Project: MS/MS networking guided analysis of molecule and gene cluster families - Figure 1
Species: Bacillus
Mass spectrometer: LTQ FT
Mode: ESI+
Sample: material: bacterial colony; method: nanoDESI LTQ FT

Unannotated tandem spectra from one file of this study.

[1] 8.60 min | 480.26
DOMINANT, above 30% of base peak: m/z 470.983 / 462.219 / 461.269
INTERMEDIATE, 10-30%: m/z 470.234 / 449.060 / 443.210 / 436.283 / 435.482 / 434.654 / 420.053 / 365.208 / 348.271 / 333.146
MINOR, below 10%: m/z 463.211 / 433.339 / 422.437 / 395.339 / 317.294

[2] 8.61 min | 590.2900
DOMINANT, above 30% of base peak: m/z 572.275 / 571.259 / 508.413 / 474.386
INTERMEDIATE, 10-30%: m/z 581.647 / 580.460 / 573.184 / 553.334 / 545.399 / 531.145 / 529.379 / 500.250 / 499.184 / 475.416 / 469.231 / 458.308 / 427.112 / 418.283

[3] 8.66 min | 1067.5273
DOMINANT, above 30% of base peak: m/z 1052.523 / 1051.527 / 1042.595 / 1041.553 / 1025.567
INTERMEDIATE, 10-30%: m/z 1053.547 / 1043.556 / 1026.565 / 1024.757 / 940.620
MINOR, below 10%: m/z 1039.558 / 1027.619 / 1023.491 / 1007.476 / 997.494 / 941.566 / 896.509 / 843.453

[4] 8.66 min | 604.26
DOMINANT, above 30% of base peak: m/z 586.293 / 585.354 / 527.196 / 511.386 / 422.309 / 380.319
INTERMEDIATE, 10-30%: m/z 587.260 / 568.369 / 560.392 / 559.210 / 545.164 / 544.431 / 543.247 / 472.276 / 457.117 / 456.269 / 378.317
MINOR, below 10%: m/z 421.453

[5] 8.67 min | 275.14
DOMINANT, above 30% of base peak: m/z 257.124 / 256.128 / 227.998 / 186.090 / 157.044 / 156.033
INTERMEDIATE, 10-30%: m/z 258.191 / 239.234 / 238.107 / 175.202 / 158.061
MINOR, below 10%: m/z 259.295 / 230.252 / 229.080 / 214.147 / 203.214 / 184.238 / 183.157

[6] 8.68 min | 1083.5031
DOMINANT, above 30% of base peak: m/z 1067.503 / 1066.516 / 1057.531 / 1056.570 / 1041.518 / 1040.525
INTERMEDIATE, 10-30%: m/z 1068.545 / 1058.512 / 1055.806 / 1054.470 / 1042.518 / 1039.519 / 956.626 / 955.525
MINOR, below 10%: m/z 1012.576 / 997.585 / 911.544 / 858.441

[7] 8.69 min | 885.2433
DOMINANT, above 30% of base peak: m/z 869.355 / 868.394 / 867.592 / 544.165 / 543.177
INTERMEDIATE, 10-30%: m/z 870.425 / 850.371 / 843.543 / 842.353 / 841.359 / 826.010 / 772.340 / 769.079 / 766.233 / 757.233 / 740.247 / 739.356 / 689.180

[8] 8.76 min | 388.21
DOMINANT, above 30% of base peak: m/z 371.170 / 370.230 / 369.269 / 270.239
INTERMEDIATE, 10-30%: m/z 378.395 / 353.310 / 345.124 / 325.017 / 300.112 / 299.107 / 274.224 / 272.307 / 242.187
MINOR, below 10%: m/z 372.199 / 352.334 / 351.151 / 343.341 / 341.351

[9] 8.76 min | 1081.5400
DOMINANT, above 30% of base peak: m/z 1064.598 / 1063.613 / 1053.644 / 1037.585
INTERMEDIATE, 10-30%: m/z 1062.813 / 1054.579 / 1052.948 / 1051.470 / 1038.578 / 1036.720 / 952.569
MINOR, below 10%: m/z 1065.504 / 1020.476 / 1019.500 / 1009.589 / 908.589 / 855.484 / 758.550

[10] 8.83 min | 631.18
DOMINANT, above 30% of base peak: m/z 614.257 / 613.242 / 612.261
INTERMEDIATE, 10-30%: m/z 620.957 / 587.290 / 586.206 / 570.906 / 570.059 / 517.211 / 515.302 / 510.439 / 509.606 / 502.288 / 494.330 / 483.317 / 470.245 / 468.238 / 467.355

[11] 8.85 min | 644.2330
DOMINANT, above 30% of base peak: m/z 626.270 / 625.211
INTERMEDIATE, 10-30%: m/z 627.250 / 615.696 / 607.571 / 600.388 / 599.268 / 585.156 / 583.159 / 572.299 / 570.492 / 554.378 / 544.468 / 530.197 / 528.183 / 527.291 / 524.204 / 481.215

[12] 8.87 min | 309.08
DOMINANT, above 30% of base peak: m/z 291.207 / 273.174
INTERMEDIATE, 10-30%: m/z 299.891 / 290.210 / 272.183 / 265.194 / 225.177 / 140.168
MINOR, below 10%: m/z 299.211 / 292.348 / 221.150 / 188.210

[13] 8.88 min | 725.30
DOMINANT, above 30% of base peak: m/z 708.339 / 707.337 / 706.359 / 527.193 / 382.163 / 220.091
INTERMEDIATE, 10-30%: m/z 709.408 / 689.296 / 688.070 / 682.211 / 681.319 / 611.358 / 578.270 / 563.338 / 553.433 / 481.214 / 383.236 / 381.113

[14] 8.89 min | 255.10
DOMINANT, above 30% of base peak: m/z 237.159 / 195.113 / 194.140 / 123.006
INTERMEDIATE, 10-30%: m/z 196.128
MINOR, below 10%: m/z 238.232 / 236.123 / 220.068

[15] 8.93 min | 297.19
DOMINANT, above 30% of base peak: m/z 279.252
INTERMEDIATE, 10-30%: m/z 226.139 / 208.120 / 191.234
MINOR, below 10%: m/z 280.229 / 278.275 / 261.269 / 254.180 / 239.167 / 230.094 / 221.212 / 212.095 / 162.200

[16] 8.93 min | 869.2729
DOMINANT, above 30% of base peak: m/z 849.510 / 848.654 / 847.963 / 807.335 / 705.254
INTERMEDIATE, 10-30%: m/z 808.313 / 806.258 / 745.743 / 706.129 / 704.168 / 687.249 / 663.158 / 647.395 / 525.293 / 510.371
MINOR, below 10%: m/z 762.677 / 731.038 / 622.267

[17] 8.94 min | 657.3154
DOMINANT, above 30% of base peak: m/z 639.322 / 638.265 / 315.225
INTERMEDIATE, 10-30%: m/z 646.972 / 640.364 / 621.258 / 620.314 / 613.854 / 612.160 / 611.024 / 543.378 / 537.238 / 536.192 / 528.411 / 527.263 / 510.194 / 509.053 / 494.394

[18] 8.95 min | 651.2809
DOMINANT, above 30% of base peak: m/z 634.402 / 633.339 / 632.358
INTERMEDIATE, 10-30%: m/z 641.239 / 615.220 / 614.253 / 606.393 / 592.382 / 591.140 / 590.014 / 552.152 / 536.314 / 522.271 / 521.302 / 510.301 / 503.153 / 489.228 / 488.162

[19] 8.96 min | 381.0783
DOMINANT, above 30% of base peak: m/z 366.279 / 365.184 / 364.163 / 294.139
INTERMEDIATE, 10-30%: m/z 373.857 / 373.042 / 352.171 / 346.293 / 338.155 / 337.347 / 336.277 / 322.261 / 314.073 / 295.127 / 292.344 / 268.110 / 250.113 / 155.957

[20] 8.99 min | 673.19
DOMINANT, above 30% of base peak: m/z 654.335 / 510.262
INTERMEDIATE, 10-30%: m/z 663.284 / 656.111 / 655.338 / 629.309 / 628.212 / 614.149 / 613.170 / 612.124 / 583.089 / 557.342 / 553.278 / 552.002 / 511.195 / 509.219 / 451.168 / 331.289

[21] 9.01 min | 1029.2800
DOMINANT, above 30% of base peak: m/z 1011.463 / 1010.453 / 970.233 / 969.269 / 867.332
INTERMEDIATE, 10-30%: m/z 1012.554 / 1000.641 / 985.493 / 984.428 / 868.302 / 850.246 / 849.301
MINOR, below 10%: m/z 1001.567 / 909.369 / 786.471 / 707.642 / 705.455 / 687.431

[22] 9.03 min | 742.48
DOMINANT, above 30% of base peak: m/z 725.352 / 724.290 / 723.250 / 427.200
INTERMEDIATE, 10-30%: m/z 706.440 / 705.271 / 698.323 / 697.319 / 682.299 / 628.323 / 626.437 / 595.368 / 528.305 / 527.161 / 417.241 / 400.151 / 399.134 / 337.246

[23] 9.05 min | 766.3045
DOMINANT, above 30% of base peak: m/z 748.360 / 747.378 / 674.427 / 673.367 / 584.373 / 543.405 / 542.359
INTERMEDIATE, 10-30%: m/z 756.219 / 749.379 / 603.241 / 585.500 / 541.714 / 540.383 / 492.346
MINOR, below 10%: m/z 722.409 / 650.464 / 423.136 / 262.149

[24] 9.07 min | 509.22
DOMINANT, above 30% of base peak: m/z 491.288 / 490.295 / 347.064 / 166.169
INTERMEDIATE, 10-30%: m/z 500.117 / 499.214 / 492.213 / 427.087 / 421.155 / 418.307 / 348.210 / 338.315 / 333.179
MINOR, below 10%: m/z 500.988 / 428.274 / 420.502 / 371.269 / 167.121

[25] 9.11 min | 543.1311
DOMINANT, above 30% of base peak: m/z 535.132 / 528.279 / 527.328 / 526.275 / 365.281
INTERMEDIATE, 10-30%: m/z 529.370 / 508.210 / 499.228 / 498.151 / 485.077 / 482.273 / 424.999 / 413.328 / 382.259 / 373.345 / 355.385 / 284.197 / 202.205

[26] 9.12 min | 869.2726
DOMINANT, above 30% of base peak: m/z 853.381 / 528.211 / 527.158
INTERMEDIATE, 10-30%: m/z 854.375 / 852.398 / 851.678 / 529.289
MINOR, below 10%: m/z 835.135 / 827.252 / 826.291 / 810.617 / 794.072 / 754.196 / 751.213 / 750.220 / 724.068 / 708.355 / 700.238

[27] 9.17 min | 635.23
DOMINANT, above 30% of base peak: m/z 617.308 / 616.208 / 515.328
INTERMEDIATE, 10-30%: m/z 625.104 / 618.258 / 599.463 / 598.365 / 591.335 / 590.240 / 577.273 / 576.333 / 574.674 / 536.411 / 520.319 / 518.838 / 506.384 / 473.525 / 472.332

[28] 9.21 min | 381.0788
DOMINANT, above 30% of base peak: m/z 372.162 / 364.440 / 363.237 / 362.143 / 293.211 / 219.206
INTERMEDIATE, 10-30%: m/z 372.975 / 370.966 / 345.280 / 337.147 / 336.046 / 319.749 / 310.779 / 292.127 / 249.054 / 235.214 / 140.157
MINOR, below 10%: m/z 156.130

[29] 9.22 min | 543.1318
DOMINANT, above 30% of base peak: m/z 534.471 / 533.557 / 532.820 / 526.361 / 525.272 / 524.269 / 482.267 / 355.227
INTERMEDIATE, 10-30%: m/z 520.820 / 520.172 / 519.212 / 506.296 / 498.303 / 483.170 / 478.064 / 361.882 / 353.828 / 200.228

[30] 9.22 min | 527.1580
DOMINANT, above 30% of base peak: m/z 509.261 / 467.170 / 365.130 / 347.183
INTERMEDIATE, 10-30%: m/z 518.530 / 468.199 / 366.201 / 348.185
MINOR, below 10%: m/z 519.409 / 510.221 / 505.212 / 407.183 / 305.176 / 203.171 / 185.142

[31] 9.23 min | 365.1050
DOMINANT, above 30% of base peak: m/z 347.216 / 305.140 / 203.158
INTERMEDIATE, 10-30%: m/z 348.208 / 306.182
MINOR, below 10%: m/z 346.362 / 245.171 / 204.096 / 185.088

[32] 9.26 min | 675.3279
DOMINANT, above 30% of base peak: m/z 658.301 / 657.275 / 656.274 / 554.247 / 527.184 / 467.032 / 407.155
INTERMEDIATE, 10-30%: m/z 631.280 / 630.320 / 615.171 / 614.241 / 612.336 / 602.378 / 600.325 / 559.176 / 528.260 / 512.278 / 429.191

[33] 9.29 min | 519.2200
DOMINANT, above 30% of base peak: m/z 509.575 / 501.198 / 500.247
INTERMEDIATE, 10-30%: m/z 511.300 / 510.340 / 502.221 / 482.349 / 475.341 / 474.261 / 459.191 / 429.211 / 427.780 / 403.285 / 387.270 / 371.256 / 356.157 / 334.296 / 331.225

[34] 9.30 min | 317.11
DOMINANT, above 30% of base peak: m/z 298.185
INTERMEDIATE, 10-30%: m/z 299.196 / 272.161 / 228.096
MINOR, below 10%: m/z 307.356 / 300.238 / 281.174 / 280.281 / 273.202 / 271.281 / 268.288 / 255.254 / 245.196 / 229.175 / 227.102 / 217.192 / 203.251 / 197.243

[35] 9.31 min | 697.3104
DOMINANT, above 30% of base peak: m/z 678.249 / 677.380 / 676.320 / 636.143 / 576.162 / 527.283
INTERMEDIATE, 10-30%: m/z 659.583 / 650.229 / 635.179 / 605.163 / 580.235 / 575.442 / 566.332 / 548.420 / 536.168 / 532.502 / 524.301 / 413.227

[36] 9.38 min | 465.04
DOMINANT, above 30% of base peak: m/z 448.282 / 447.310 / 446.222 / 420.234
INTERMEDIATE, 10-30%: m/z 455.816 / 455.163 / 449.118 / 436.333 / 434.156 / 422.301 / 419.177 / 405.069 / 404.163 / 376.008 / 367.056 / 305.242 / 304.251 / 242.198

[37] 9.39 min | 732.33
DOMINANT, above 30% of base peak: m/z 715.326 / 714.345 / 713.343 / 671.372 / 569.169
INTERMEDIATE, 10-30%: m/z 687.198 / 670.607 / 669.312 / 612.194 / 611.041 / 585.270 / 581.779 / 560.260 / 527.205 / 509.422 / 407.250 / 389.315 / 227.164

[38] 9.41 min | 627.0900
DOMINANT, above 30% of base peak: m/z 609.263 / 608.266
INTERMEDIATE, 10-30%: m/z 617.641 / 610.259 / 596.392 / 584.193 / 582.427 / 569.439 / 566.440 / 564.077 / 513.174 / 511.508 / 497.176 / 480.194 / 479.190 / 465.209 / 383.159 / 382.126

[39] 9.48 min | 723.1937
DOMINANT, above 30% of base peak: m/z 705.296 / 704.271 / 381.234
INTERMEDIATE, 10-30%: m/z 706.289 / 686.244 / 679.337 / 678.252 / 677.258 / 662.229 / 608.367 / 607.353 / 603.140 / 602.362 / 594.352 / 593.310 / 576.256 / 560.486 / 527.307

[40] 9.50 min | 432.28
DOMINANT, above 30% of base peak: m/z 422.982 / 415.222 / 414.248 / 413.221
INTERMEDIATE, 10-30%: m/z 423.968 / 422.137 / 396.281 / 395.196 / 388.173 / 387.177 / 385.283 / 365.218 / 363.152 / 347.098 / 342.263 / 318.158 / 242.194 / 212.205

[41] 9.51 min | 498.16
DOMINANT, above 30% of base peak: m/z 489.054 / 488.165 / 481.186 / 480.193 / 479.258 / 453.359
INTERMEDIATE, 10-30%: m/z 454.238 / 439.081 / 437.232 / 378.277 / 377.093 / 369.274 / 351.353 / 350.291 / 337.228 / 335.337 / 322.966 / 305.192

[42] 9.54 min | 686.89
DOMINANT, above 30% of base peak: m/z 669.496 / 668.257 / 667.317 / 516.338
INTERMEDIATE, 10-30%: m/z 656.356 / 651.357 / 642.200 / 641.324 / 626.252 / 605.153 / 556.368 / 525.252 / 515.378 / 514.241 / 458.275 / 443.104 / 441.269 / 434.659

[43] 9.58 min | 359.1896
DOMINANT, above 30% of base peak: m/z 341.219 / 340.148 / 245.244 / 140.169
INTERMEDIATE, 10-30%: m/z 351.106 / 349.255 / 342.206 / 314.305 / 312.312 / 227.241 / 211.257
MINOR, below 10%: m/z 350.094 / 343.080 / 316.306 / 298.179 / 268.177 / 242.131 / 212.110

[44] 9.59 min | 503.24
DOMINANT, above 30% of base peak: m/z 486.320 / 485.250 / 484.222
INTERMEDIATE, 10-30%: m/z 494.149 / 493.090 / 467.276 / 466.253 / 459.152 / 458.245 / 413.172 / 342.319 / 315.220 / 300.192
MINOR, below 10%: m/z 443.308 / 403.335 / 389.308 / 385.410 / 340.134

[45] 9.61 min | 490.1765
DOMINANT, above 30% of base peak: m/z 472.286 / 471.319
INTERMEDIATE, 10-30%: m/z 480.538 / 473.306 / 454.371 / 453.160 / 446.247 / 445.257 / 399.249 / 347.222 / 343.276
MINOR, below 10%: m/z 430.230 / 429.370 / 400.195 / 375.430 / 329.223 / 328.294 / 327.099

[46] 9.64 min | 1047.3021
DOMINANT, above 30% of base peak: m/z 1031.510 / 1030.525 / 1026.765 / 1019.554 / 1018.476 / 1005.615 / 1004.899 / 544.247
INTERMEDIATE, 10-30%: m/z 1032.520 / 1027.434 / 1022.563 / 1021.521 / 1013.630 / 1012.537 / 1001.565 / 1000.516 / 974.482 / 543.291

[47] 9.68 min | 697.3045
DOMINANT, above 30% of base peak: m/z 679.252 / 678.235 / 527.220
INTERMEDIATE, 10-30%: m/z 680.370 / 652.337 / 636.284 / 577.296 / 576.231 / 429.187
MINOR, below 10%: m/z 687.191 / 653.494 / 638.388 / 637.205 / 581.468 / 549.501 / 535.316 / 528.401 / 355.295

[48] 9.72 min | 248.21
DOMINANT, above 30% of base peak: m/z 131.170 / 118.118
INTERMEDIATE, 10-30%: m/z 230.196 / 201.119
MINOR, below 10%: m/z 231.215 / 229.202 / 204.092 / 202.145 / 159.081

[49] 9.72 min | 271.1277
DOMINANT, above 30% of base peak: m/z 201.122 / 183.142 / 156.168
INTERMEDIATE, 10-30%: m/z 182.171
MINOR, below 10%: m/z 255.226 / 254.264 / 237.095 / 228.108 / 226.030 / 213.173 / 202.148 / 200.123 / 184.132 / 166.117

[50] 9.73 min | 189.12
DOMINANT, above 30% of base peak: m/z 172.131 / 171.220 / 129.096 / 112.067
INTERMEDIATE, 10-30%: m/z 154.097 / 143.093 / 130.140 / 117.057
MINOR, below 10%: m/z 173.141 / 146.048 / 84.093 / 72.078

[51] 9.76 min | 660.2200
DOMINANT, above 30% of base peak: m/z 643.371 / 642.274 / 641.257 / 615.185 / 544.323
INTERMEDIATE, 10-30%: m/z 649.865 / 629.378 / 623.143 / 616.383 / 599.235 / 574.950 / 539.441 / 531.232 / 529.096 / 513.324 / 497.400 / 467.089 / 317.272

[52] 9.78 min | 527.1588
DOMINANT, above 30% of base peak: m/z 519.231 / 510.250 / 468.279 / 366.182 / 365.255 / 348.180 / 347.115
INTERMEDIATE, 10-30%: m/z 512.329 / 511.255 / 506.207 / 481.931 / 469.233 / 467.465 / 367.278 / 349.172
MINOR, below 10%: m/z 513.459 / 483.096 / 408.181

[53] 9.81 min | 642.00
DOMINANT, above 30% of base peak: m/z 632.187 / 624.331 / 623.301 / 527.282
INTERMEDIATE, 10-30%: m/z 625.419 / 611.176 / 606.486 / 599.443 / 597.312 / 582.115 / 580.908 / 579.384 / 528.389 / 526.351 / 513.302 / 510.250 / 480.090 / 466.696

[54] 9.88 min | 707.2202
DOMINANT, above 30% of base peak: m/z 688.260 / 687.344 / 686.335 / 685.396 / 645.342 / 543.241
INTERMEDIATE, 10-30%: m/z 660.328 / 659.379 / 646.188 / 644.158 / 590.212 / 589.299 / 586.296 / 585.342 / 584.276 / 576.428 / 525.351 / 362.164

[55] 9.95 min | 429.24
DOMINANT, above 30% of base peak: m/z 419.448 / 411.194 / 410.167
INTERMEDIATE, 10-30%: m/z 420.427 / 412.263 / 393.242 / 385.325 / 384.233 / 371.282 / 354.345 / 345.179 / 341.217 / 340.200 / 339.196 / 266.011 / 242.113 / 210.093 / 140.166

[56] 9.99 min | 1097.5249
DOMINANT, above 30% of base peak: m/z 1080.492 / 1079.540 / 1070.585 / 1069.587 / 1068.659 / 1054.570 / 1053.526
INTERMEDIATE, 10-30%: m/z 1081.540 / 1078.504 / 1052.475 / 969.558 / 968.522
MINOR, below 10%: m/z 1067.540 / 1051.508 / 1035.782 / 1025.551 / 871.485 / 774.610

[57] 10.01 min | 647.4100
DOMINANT, above 30% of base peak: m/z 629.222 / 628.334 / 527.128
INTERMEDIATE, 10-30%: m/z 630.354 / 611.568 / 610.490 / 603.316 / 602.328 / 547.355 / 533.453 / 531.428 / 517.347 / 515.198 / 500.244 / 499.281 / 485.358 / 484.326 / 462.460

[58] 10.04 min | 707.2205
DOMINANT, above 30% of base peak: m/z 692.338 / 691.267 / 690.299 / 664.210 / 366.170 / 365.223
INTERMEDIATE, 10-30%: m/z 699.435 / 662.736 / 650.001 / 649.168 / 647.582 / 636.006 / 594.450 / 579.468 / 546.180 / 466.364 / 465.108 / 367.354

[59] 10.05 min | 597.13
DOMINANT, above 30% of base peak: m/z 579.285 / 578.207 / 434.284
INTERMEDIATE, 10-30%: m/z 587.154 / 580.320 / 566.119 / 554.396 / 553.412 / 552.424 / 522.251 / 516.011 / 507.328 / 483.273 / 482.216 / 435.257 / 426.232 / 353.250 / 345.200

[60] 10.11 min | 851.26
DOMINANT, above 30% of base peak: m/z 791.300 / 689.251 / 671.276 / 527.266 / 509.231
INTERMEDIATE, 10-30%: m/z 833.309 / 792.269 / 731.252 / 690.352 / 672.250 / 510.211 / 347.158
MINOR, below 10%: m/z 834.322 / 832.276 / 629.271 / 528.258 / 467.294 / 365.189
